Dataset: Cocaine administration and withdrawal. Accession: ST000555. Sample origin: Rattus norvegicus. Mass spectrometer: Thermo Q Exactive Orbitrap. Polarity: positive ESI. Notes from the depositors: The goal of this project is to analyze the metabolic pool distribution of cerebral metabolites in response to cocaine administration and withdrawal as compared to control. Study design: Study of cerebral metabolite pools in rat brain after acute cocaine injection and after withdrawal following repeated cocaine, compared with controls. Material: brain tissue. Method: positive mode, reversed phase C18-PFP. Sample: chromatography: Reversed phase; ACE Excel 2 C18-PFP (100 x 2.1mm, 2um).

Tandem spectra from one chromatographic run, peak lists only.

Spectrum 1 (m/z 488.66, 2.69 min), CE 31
| mass/charge | int |
| :-: | :-: |
| 479.86 | 382 |
| 475.40 | 58 |
| 470.29 | 58 |
| 440.94 | 88 |
| 277.19 | 156 |
| 276.07 | 999 |
| 259.14 | 337 |
| 242.09 | 111 |
| 165.14 | 151 |
| 156.23 | 58 |

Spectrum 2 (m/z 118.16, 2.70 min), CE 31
| mass/charge | int |
| :-: | :-: |
| 72.16 | 999 |

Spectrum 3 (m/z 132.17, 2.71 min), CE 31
| mass/charge | int |
| :-: | :-: |
| 86.20 | 999 |

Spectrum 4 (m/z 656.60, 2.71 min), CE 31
| mass/charge | int |
| :-: | :-: |
| 647.72 | 181 |
| 645.05 | 999 |
| 644.43 | 521 |
| 643.34 | 131 |
| 636.67 | 86 |
| 623.30 | 163 |
| 595.60 | 313 |
| 591.12 | 64 |
| 416.26 | 61 |
| 245.11 | 71 |

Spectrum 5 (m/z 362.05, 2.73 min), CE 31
| mass/charge | int |
| :-: | :-: |
| 344.10 | 999 |

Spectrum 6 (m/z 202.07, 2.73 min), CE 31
| mass/charge | int |
| :-: | :-: |
| 185.00 | 91 |
| 157.07 | 53 |
| 156.07 | 999 |
| 155.10 | 261 |
| 154.04 | 42 |

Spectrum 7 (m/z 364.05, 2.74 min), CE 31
| mass/charge | int |
| :-: | :-: |
| 346.09 | 999 |
| 345.13 | 530 |

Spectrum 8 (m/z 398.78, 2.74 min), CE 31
| mass/charge | int |
| :-: | :-: |
| 380.06 | 940 |
| 370.31 | 869 |
| 355.33 | 679 |
| 354.25 | 478 |
| 353.21 | 595 |
| 352.16 | 999 |
| 308.33 | 761 |
| 307.27 | 525 |
| 301.18 | 478 |
| 199.27 | 971 |

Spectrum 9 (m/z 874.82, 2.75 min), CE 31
| mass/charge | int |
| :-: | :-: |
| 863.33 | 385 |
| 862.63 | 355 |
| 836.33 | 217 |
| 830.59 | 370 |
| 829.26 | 270 |
| 823.28 | 999 |
| 817.52 | 296 |
| 793.63 | 534 |
| 664.65 | 284 |
| 663.87 | 246 |

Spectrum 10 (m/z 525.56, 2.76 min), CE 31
| mass/charge | int |
| :-: | :-: |
| 515.72 | 180 |
| 514.76 | 176 |
| 511.51 | 805 |
| 506.29 | 54 |
| 483.89 | 999 |
| 476.46 | 102 |
| 427.42 | 54 |
| 416.21 | 47 |
| 245.10 | 219 |
| 217.20 | 88 |

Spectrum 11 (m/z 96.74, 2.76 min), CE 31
| mass/charge | int |
| :-: | :-: |
| 82.11 | 231 |
| 79.13 | 835 |
| 69.15 | 999 |
| 67.49 | 46 |
| 55.03 | 322 |

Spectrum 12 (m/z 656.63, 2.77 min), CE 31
| mass/charge | int |
| :-: | :-: |
| 647.43 | 107 |
| 644.83 | 999 |
| 643.35 | 94 |
| 623.40 | 62 |
| 595.51 | 231 |
| 563.25 | 53 |
